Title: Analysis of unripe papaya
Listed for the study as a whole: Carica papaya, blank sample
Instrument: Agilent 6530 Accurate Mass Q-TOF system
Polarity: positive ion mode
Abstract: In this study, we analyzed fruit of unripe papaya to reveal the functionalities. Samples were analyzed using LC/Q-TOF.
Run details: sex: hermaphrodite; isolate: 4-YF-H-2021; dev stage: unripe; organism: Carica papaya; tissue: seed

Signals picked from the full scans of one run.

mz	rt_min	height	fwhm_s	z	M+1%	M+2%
223.986	27.40	1.7e3	18	-	-	-
228.193	27.41	1.6e3	18	-	-	-
252.121	27.51	1.2e3	6	-	-	-
111.009	27.52	1.8e3	24	-	-	-
59.051	27.53	1.2e3	30	-	-	-
256.224	27.55	1.8e3	9	-	-	-
220.196	27.60	2.0e3	5	-	-	-
250.235	27.61	1.3e3	4	-	-	-
121.051	27.65	2.1e3	1	-	-	-
228.194	27.66	1.7e3	7	-	-	-
111.012	27.68	1.3e3	1	-	-	-
228.199	27.70	1.2e3	2	-	-	-
300.292	27.71	1.5e3	3	-	-	-
696.419	27.71	1.4e3	4	-	-	-
541.280	27.74	1.2e3	3	-	-	-
417.220	27.74	1.6e3	3	-	-	-
474.270	27.74	1.2e3	2	1	46	-
453.164	27.74	3.7e3	5	-	-	-
205.142	27.74	1.2e3	8	-	-	-
434.242	27.75	1.8e3	5	-	-	-
541.273	27.76	1.6e3	5	-	-	-
459.243	27.76	1.4e3	4	-	-	-
281.138	27.76	1.4e3	5	-	-	-
460.264	27.76	1.2e3	3	-	-	-
119.085	27.76	2.5e3	4	-	-	-
459.249	27.76	1.3e3	4	-	-	-
520.334	27.77	3.4e3	4	1	43	-
437.190	27.77	2.0e3	4	-	-	-
240.128	27.79	1.2e3	6	-	-	-
616.340	27.86	3.1e3	10	-	-	-
581.303	27.88	2.0e3	6	1	30	-
223.987	27.89	1.7e3	16	-	-	-
480.304	27.90	2.4e3	6	1	37	-
240.130	27.90	1.2e3	8	-	-	-
237.183	27.93	1.6e3	2	-	-	-
199.167	27.98	3.6e3	6	-	-	-
478.288	27.98	4.1e3	5	1	37	-
171.147	27.98	1.6e3	22	-	-	-
285.153	27.98	3.2e3	6	-	-	-
69.070	27.99	1.5e3	6	-	-	-
